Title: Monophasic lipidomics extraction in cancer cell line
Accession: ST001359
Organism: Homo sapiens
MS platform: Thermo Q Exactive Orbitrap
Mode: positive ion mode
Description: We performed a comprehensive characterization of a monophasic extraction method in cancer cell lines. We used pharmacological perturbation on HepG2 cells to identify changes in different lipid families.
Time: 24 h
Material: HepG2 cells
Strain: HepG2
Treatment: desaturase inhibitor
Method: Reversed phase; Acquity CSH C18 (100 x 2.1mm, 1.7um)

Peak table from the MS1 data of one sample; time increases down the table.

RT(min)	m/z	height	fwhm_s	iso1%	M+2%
1.80	502.3739	3.5e5	9	33	-
1.83	326.3781	2.5e5	10	-	-
1.84	458.3481	4.8e5	9	-	-
1.84	399.3584	2.1e5	7	-	-
1.85	302.3053	3.0e6	8	20	-
1.85	284.2947	3.8e5	9	20	-
1.85	408.3234	3.2e5	7	27	-
1.86	296.2948	2.3e5	8	-	-
1.87	499.3477	8.8e5	8	-	-
1.87	496.3784	7.8e5	8	-	-
1.87	736.2569	2.6e5	7	-	-
1.89	402.3475	2.7e5	7	-	-
1.89	496.0484	2.2e5	8	-	-
1.90	534.2955	1.1e6	7	27	8
1.90	504.3084	3.2e5	15	32	-
1.90	478.3290	2.2e5	7	-	-
1.90	616.2979	2.1e5	8	31	-
1.90	518.3213	2.4e6	8	26	5
1.90	856.2160	2.0e5	8	-	-
1.91	300.2896	7.9e5	9	21	-
1.91	638.2806	3.2e5	7	26	-
1.91	746.5624	2.0e5	13	-	-
1.96	702.5362	2.3e5	16	44	-
1.97	313.2737	2.0e5	8	-	-
1.97	476.2753	9.8e5	7	22	-
1.97	433.3314	7.4e5	8	-	-
1.97	415.3208	3.8e5	8	33	-
1.97	492.2498	2.5e5	8	26	-
1.98	434.3394	1.0e6	11	25	-
1.98	658.5104	3.0e5	17	38	-
1.99	436.2824	2.0e5	8	28	-
2.00	614.4841	4.0e5	19	-	-
2.01	426.3580	2.2e6	8	29	4
2.01	402.3580	1.1e6	9	25	4
2.01	544.3375	5.2e5	8	-	-
2.01	596.2343	2.6e5	7	22	-
2.02	688.5207	2.1e5	11	41	-
2.04	644.4947	3.0e5	10	37	-
2.04	570.4577	4.7e5	21	32	-
2.04	372.3474	2.3e5	8	24	-
